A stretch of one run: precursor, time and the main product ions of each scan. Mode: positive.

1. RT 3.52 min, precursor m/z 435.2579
#1 89.0669 = 288
#2 137.0589 = 316
#3 145.0685 = 368
#4 146.0977 = 288
#5 147.0469 = 396
#6 177.1121 = 472
#7 183.1017 = 396
#8 189.0927 = 576
#9 191.0745 = 552
#10 203.1104 = 302
#11 209.1380 = 283
#12 216.1042 = 1000
#13 226.1006 = 505
#14 227.1297 = 311
#15 232.1308 = 354
#16 239.1026 = 278
#17 239.1321 = 283
#18 243.1223 = 608
#19 260.1360 = 302
#20 288.9020 = 283
#21 316.1828 = 292
#22 321.1604 = 316

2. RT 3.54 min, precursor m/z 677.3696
#1 90.0678 = 121
#2 133.0831 = 115
#3 135.0544 = 121
#4 177.1069 = 144
#5 235.0376 = 132
#6 255.0745 = 138
#7 316.1754 = 130
#8 317.1558 = 146
#9 346.9314 = 146
#10 414.0961 = 118
#11 436.2146 = 144
#12 456.7849 = 113
#13 466.8759 = 130
#14 468.2392 = 161
#15 536.8566 = 138
#16 561.4403 = 169
#17 564.7960 = 138
#18 655.0378 = 132
#19 666.3704 = 141
#20 674.3518 = 256
#21 675.8611 = 152
#22 677.3655 = 1000

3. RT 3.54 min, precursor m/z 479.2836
#1 89.0630 = 124
#2 154.1409 = 135
#3 177.1149 = 116
#4 188.1170 = 116
#5 232.1256 = 113
#6 280.8389 = 122
#7 314.8506 = 144
#8 345.8913 = 124
#9 364.1776 = 108
#10 392.1946 = 122
#11 429.1115 = 119
#12 443.2503 = 116
#13 456.7339 = 127
#14 457.2313 = 168
#15 459.2428 = 155
#16 464.5578 = 271
#17 464.9006 = 171
#18 465.2563 = 138
#19 475.9008 = 163
#20 476.7298 = 135
#21 477.1381 = 144
#22 479.2798 = 1000

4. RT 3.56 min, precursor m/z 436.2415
#1 89.0589 = 549
#2 115.0747 = 522
#3 133.0969 = 423
#4 145.0623 = 396
#5 147.0473 = 1000
#6 172.0771 = 396
#7 192.0683 = 459
#8 195.1234 = 532
#9 199.1220 = 1000
#10 204.0921 = 874
#11 216.1028 = 504
#12 233.1212 = 423
#13 238.1227 = 469
#14 248.1092 = 504
#15 250.1371 = 469
#16 260.0891 = 423
#17 260.1276 = 541
#18 287.1432 = 406
#19 295.1827 = 487
#20 359.2488 = 487
#21 378.0041 = 414
#22 415.2544 = 432

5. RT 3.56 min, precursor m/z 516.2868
#1 89.0627 = 161
#2 113.0610 = 153
#3 124.0770 = 138
#4 133.0877 = 169
#5 265.1104 = 142
#6 280.0129 = 172
#7 287.1769 = 169
#8 309.1805 = 172
#9 313.8492 = 199
#10 332.8701 = 146
#11 344.1365 = 180
#12 392.0961 = 157
#13 404.0831 = 184
#14 484.2353 = 149
#15 486.2242 = 149
#16 486.8840 = 176
#17 493.1975 = 149
#18 495.2383 = 184
#19 500.3121 = 142
#20 513.2648 = 176
#21 514.2520 = 215
#22 516.2825 = 1000

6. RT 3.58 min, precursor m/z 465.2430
#1 89.0616 = 279
#2 133.0902 = 225
#3 144.0831 = 229
#4 145.0516 = 201
#5 166.0921 = 271
#6 177.1104 = 238
#7 191.0803 = 303
#8 203.0992 = 209
#9 226.1081 = 217
#10 230.1122 = 205
#11 239.1507 = 225
#12 243.1503 = 262
#13 272.1517 = 217
#14 282.1507 = 205
#15 290.9001 = 225
#16 305.1654 = 402
#17 309.1075 = 209
#18 323.2312 = 254
#19 447.2757 = 246
#20 450.2206 = 221
#21 454.9044 = 246
#22 465.2408 = 1000

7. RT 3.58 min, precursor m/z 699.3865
#1 89.0572 = 134
#2 130.0810 = 141
#3 133.0787 = 137
#4 170.0873 = 151
#5 171.0354 = 161
#6 175.0908 = 148
#7 287.1504 = 131
#8 289.1118 = 148
#9 289.1626 = 158
#10 371.2258 = 131
#11 415.1294 = 148
#12 471.1494 = 168
#13 559.1907 = 131
#14 570.3594 = 182
#15 573.2225 = 131
#16 597.2396 = 137
#17 617.3192 = 141
#18 669.7447 = 127
#19 681.9677 = 137
#20 696.3654 = 344
#21 697.3596 = 141
#22 699.3760 = 1000

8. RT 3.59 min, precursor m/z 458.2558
#1 89.0584 = 494
#2 111.0506 = 323
#3 111.0674 = 371
#4 124.0196 = 323
#5 133.0824 = 359
#6 147.0459 = 1000
#7 148.0806 = 388
#8 194.0971 = 659
#9 204.0896 = 541
#10 204.1237 = 323
#11 216.1010 = 594
#12 221.1354 = 376
#13 226.1051 = 323
#14 227.1290 = 353
#15 238.1202 = 641
#16 260.1312 = 382
#17 271.1388 = 382
#18 282.1507 = 371
#19 283.1404 = 329
#20 353.8878 = 329
#21 385.0945 = 394
#22 397.2094 = 371

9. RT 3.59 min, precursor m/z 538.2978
#1 133.0879 = 228
#2 197.1095 = 300
#3 215.0147 = 217
#4 243.1410 = 211
#5 249.8984 = 278
#6 335.9220 = 350
#7 339.9291 = 244
#8 354.8748 = 311
#9 367.8918 = 200
#10 410.2245 = 267
#11 442.4850 = 256
#12 508.0206 = 283
#13 509.2317 = 317
#14 512.3287 = 256
#15 518.2520 = 272
#16 523.6130 = 261
#17 524.2686 = 233
#18 527.8177 = 294
#19 533.4756 = 350
#20 535.2917 = 355
#21 535.8241 = 250
#22 538.2914 = 1000

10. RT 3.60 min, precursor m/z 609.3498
#1 149.0527 = 39
#2 177.1047 = 40
#3 235.1814 = 44
#4 389.0939 = 31
#5 391.1917 = 48
#6 417.1542 = 31
#7 424.9326 = 32
#8 435.2523 = 26
#9 479.0656 = 31
#10 493.3222 = 30
#11 496.8581 = 37
#12 539.3075 = 36
#13 563.4603 = 28
#14 567.3008 = 136
#15 568.3070 = 111
#16 569.3235 = 26
#17 573.3133 = 41
#18 583.2998 = 33
#19 605.8007 = 46
#20 607.2849 = 29
#21 607.3339 = 29
#22 609.3466 = 1000

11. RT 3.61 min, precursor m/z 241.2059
#1 81.0726 = 102
#2 85.9614 = 93
#3 138.9914 = 149
#4 178.9942 = 59
#5 210.9542 = 130
#6 241.2051 = 1000

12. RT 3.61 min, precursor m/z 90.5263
#1 79.0227 = 1000
#2 88.0259 = 1000

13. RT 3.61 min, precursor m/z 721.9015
#1 87.0454 = 561
#2 151.1018 = 549
#3 177.1152 = 634
#4 239.1570 = 549
#5 338.1934 = 598
#6 377.2165 = 512
#7 437.2670 = 671
#8 536.3187 = 610
#9 540.3241 = 573
#10 569.3248 = 525
#11 578.8746 = 500
#12 614.3631 = 585
#13 666.8864 = 573
#14 676.1065 = 695
#15 710.7698 = 525
#16 710.9023 = 1000
#17 711.4211 = 707
#18 711.6450 = 707
#19 716.8327 = 573
#20 718.3724 = 512
#21 718.8913 = 854
#22 719.3834 = 537

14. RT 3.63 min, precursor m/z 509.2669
#1 111.0464 = 121
#2 133.0814 = 133
#3 174.0764 = 143
#4 210.1287 = 197
#5 220.9313 = 136
#6 238.1245 = 181
#7 283.1437 = 162
#8 293.1535 = 149
#9 333.0919 = 127
#10 374.9098 = 143
#11 421.9446 = 121
#12 426.4669 = 124
#13 435.1606 = 130
#14 466.3051 = 124
#15 481.2486 = 143
#16 488.9186 = 175
#17 494.5709 = 257
#18 497.5673 = 149
#19 503.5968 = 130
#20 506.2580 = 133
#21 507.2471 = 209
#22 509.2644 = 1000

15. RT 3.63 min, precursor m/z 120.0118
#1 84.9611 = 249
#2 111.0464 = 205
#3 120.0123 = 1000

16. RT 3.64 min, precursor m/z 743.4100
#1 113.0612 = 171
#2 173.1225 = 145
#3 305.1619 = 152
#4 323.0452 = 160
#5 375.2025 = 145
#6 416.2647 = 242
#7 430.8648 = 141
#8 435.2188 = 171
#9 466.3094 = 178
#10 486.5248 = 204
#11 501.2029 = 197
#12 508.0564 = 171
#13 559.6611 = 152
#14 649.3297 = 171
#15 666.2183 = 193
#16 696.8556 = 141
#17 699.9251 = 175
#18 718.8730 = 145
#19 730.9266 = 178
#20 732.4023 = 152
#21 740.9070 = 152
#22 743.4002 = 1000

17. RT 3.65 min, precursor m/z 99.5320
#1 98.9815 = 359
#2 99.0530 = 1000
#3 99.5284 = 416
#4 100.0190 = 303

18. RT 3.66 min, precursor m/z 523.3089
#1 89.0607 = 576
#2 156.1003 = 632
#3 187.1063 = 443
#4 270.8864 = 377
#5 280.0829 = 670
#6 283.0865 = 500
#7 299.8311 = 623
#8 362.1082 = 406
#9 371.1985 = 566
#10 401.2065 = 443
#11 403.6842 = 387
#12 416.2481 = 509
#13 453.5093 = 406
#14 463.5344 = 377
#15 498.4988 = 651
#16 498.5388 = 547
#17 506.9134 = 425
#18 507.5091 = 462
#19 508.5866 = 481
#20 508.5989 = 528
#21 509.2580 = 453
#22 523.3069 = 1000

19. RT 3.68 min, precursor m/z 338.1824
#1 87.0453 = 101
#2 115.0407 = 68
#3 129.0983 = 85
#4 135.0521 = 94
#5 143.9922 = 76
#6 154.1335 = 79
#7 170.9988 = 70
#8 177.1044 = 79
#9 179.8891 = 105
#10 191.1077 = 83
#11 242.9207 = 76
#12 258.8943 = 87
#13 279.1484 = 66
#14 293.1839 = 88
#15 302.1049 = 98
#16 304.1514 = 116
#17 311.1703 = 87
#18 317.1090 = 188
#19 322.4019 = 81
#20 327.1870 = 109
#21 336.1879 = 87
#22 338.1795 = 1000

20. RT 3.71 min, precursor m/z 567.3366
#1 109.0643 = 103
#2 189.0376 = 103
#3 210.1114 = 100
#4 251.0662 = 95
#5 319.1890 = 80
#6 324.0648 = 108
#7 326.8779 = 90
#8 337.1552 = 85
#9 349.2065 = 111
#10 405.8214 = 116
#11 406.2221 = 111
#12 473.1545 = 105
#13 491.9710 = 129
#14 498.8502 = 93
#15 552.6184 = 280
#16 553.2805 = 139
#17 562.3510 = 126
#18 564.6691 = 98
#19 564.8109 = 131
#20 564.8818 = 154
#21 565.3499 = 87
#22 567.3318 = 1000

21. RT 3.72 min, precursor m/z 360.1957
#1 92.0588 = 83
#2 113.0612 = 70
#3 155.1081 = 94
#4 176.0369 = 88
#5 185.0582 = 64
#6 185.1205 = 105
#7 193.0733 = 64
#8 195.0321 = 70
#9 232.0753 = 55
#10 232.1169 = 98
#11 250.0903 = 83
#12 264.9101 = 79
#13 301.2106 = 77
#14 313.2053 = 39
#15 316.6783 = 66
#16 316.8341 = 77
#17 318.9795 = 77
#18 338.8922 = 83
#19 339.2145 = 55
#20 351.1121 = 107
#21 358.1909 = 64
#22 360.1953 = 1000

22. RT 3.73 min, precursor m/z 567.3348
#1 115.0707 = 127
#2 155.1155 = 131
#3 191.1134 = 121
#4 202.8584 = 160
#5 210.1230 = 183
#6 300.0829 = 173
#7 372.9254 = 141
#8 380.9803 = 150
#9 430.7494 = 144
#10 465.9275 = 167
#11 481.8686 = 193
#12 507.8594 = 163
#13 518.2839 = 127
#14 523.1400 = 150
#15 538.2132 = 144
#16 547.6392 = 209
#17 547.7276 = 134
#18 550.5753 = 134
#19 552.6165 = 186
#20 552.9392 = 144
#21 553.6082 = 134
#22 567.3316 = 1000

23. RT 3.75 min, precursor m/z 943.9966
#1 222.1691 = 288
#2 379.2591 = 268
#3 448.1895 = 248
#4 456.0511 = 353
#5 508.2321 = 235
#6 533.3341 = 261
#7 547.0489 = 268
#8 547.1140 = 242
#9 568.8082 = 294
#10 682.7532 = 261
#11 702.3909 = 353
#12 705.8055 = 281
#13 749.6836 = 255
#14 762.7551 = 261
#15 813.3550 = 235
#16 814.1777 = 359
#17 834.2762 = 261
#18 840.3997 = 340
#19 866.8266 = 261
#20 909.2539 = 327
#21 942.4340 = 268
#22 943.9987 = 1000

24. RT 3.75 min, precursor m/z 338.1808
#1 102.0645 = 1000
#2 108.0532 = 491
#3 124.0840 = 322
#4 132.9046 = 357
#5 232.1263 = 554
#6 256.2583 = 232
#7 265.1663 = 428
#8 303.7465 = 473
#9 309.0555 = 295
#10 314.0580 = 330
#11 316.3037 = 134
#12 320.2350 = 250
#13 321.1112 = 295
#14 321.1789 = 268
#15 322.1063 = 384

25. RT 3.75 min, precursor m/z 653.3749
#1 136.0482 = 226
#2 143.1204 = 215
#3 182.0889 = 204
#4 199.1254 = 258
#5 217.1053 = 274
#6 222.1424 = 226
#7 357.6985 = 204
#8 381.1205 = 204
#9 382.4224 = 215
#10 395.6972 = 220
#11 427.9599 = 247
#12 465.7821 = 226
#13 488.8315 = 210
#14 491.2266 = 317
#15 492.1483 = 237
#16 521.3181 = 269
#17 532.2782 = 210
#18 570.7119 = 231
#19 593.5814 = 387
#20 614.4968 = 253
#21 646.8751 = 285
#22 653.3748 = 1000

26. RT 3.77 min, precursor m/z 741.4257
#1 177.1072 = 70
#2 217.0963 = 91
#3 275.3338 = 91
#4 340.1125 = 59
#5 353.1573 = 73
#6 410.7001 = 72
#7 459.7745 = 81
#8 466.9068 = 84
#9 480.5161 = 75
#10 503.9630 = 61
#11 520.6864 = 75
#12 586.1611 = 93
#13 606.7995 = 64
#14 620.7485 = 73
#15 634.7258 = 59
#16 640.8234 = 66
#17 668.3713 = 75
#18 687.8130 = 91
#19 699.3840 = 136
#20 738.5228 = 70
#21 739.2473 = 66
#22 741.4211 = 1000

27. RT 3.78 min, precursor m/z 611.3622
#1 86.0924 = 119
#2 89.0572 = 114
#3 177.0384 = 131
#4 191.0886 = 124
#5 203.0652 = 117
#6 227.1921 = 107
#7 251.0852 = 88
#8 319.1927 = 86
#9 324.9965 = 95
#10 338.8849 = 88
#11 370.1575 = 88
#12 440.1162 = 107
#13 464.2504 = 81
#14 466.8767 = 88
#15 575.1909 = 81
#16 591.6730 = 129
#17 591.9971 = 93
#18 608.5105 = 90
#19 609.2074 = 81
#20 609.3448 = 98
#21 609.7524 = 157
#22 611.3627 = 1000

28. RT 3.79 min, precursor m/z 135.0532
#1 86.0553 = 79
#2 96.9911 = 81
#3 113.9637 = 59
#4 115.9671 = 145
#5 124.0438 = 106
#6 124.1634 = 100
#7 135.0535 = 1000

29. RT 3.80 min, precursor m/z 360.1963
#1 87.0434 = 329
#2 89.0620 = 436
#3 111.0693 = 302
#4 117.0890 = 302
#5 124.0815 = 356
#6 131.0694 = 383
#7 133.0902 = 423
#8 144.0722 = 329
#9 146.0921 = 349
#10 155.0990 = 416
#11 199.1248 = 450
#12 204.0836 = 369
#13 205.1077 = 322
#14 274.8979 = 329
#15 277.9301 = 349
#16 294.0971 = 362
#17 298.1081 = 429
#18 302.8934 = 383
#19 306.1315 = 362
#20 321.8947 = 423
#21 346.0614 = 383
#22 360.1926 = 1000

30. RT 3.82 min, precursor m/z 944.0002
#1 191.0692 = 487
#2 357.1373 = 540
#3 510.1831 = 408
#4 515.0870 = 645
#5 569.3428 = 592
#6 578.7827 = 408
#7 588.9951 = 355
#8 592.8726 = 592
#9 631.1473 = 460
#10 675.1697 = 381
#11 747.0755 = 526
#12 777.2345 = 395
#13 778.9821 = 789
#14 792.9214 = 513
#15 798.7172 = 697
#16 800.4156 = 408
#17 815.7994 = 474
#18 885.4742 = 592
#19 895.9985 = 474
#20 924.9354 = 1000
#21 930.8605 = 487
#22 941.3024 = 460

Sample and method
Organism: Homo sapiens
MS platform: maXis
Sample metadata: clinical group: healthy; extract: ethanol-water (1:1); material: hand skin swab; method: C18 reverse phase, ESI positive, maXis
Project: Trace detection of skin molecules on objects Volunteers 1-11 MS/MS Data
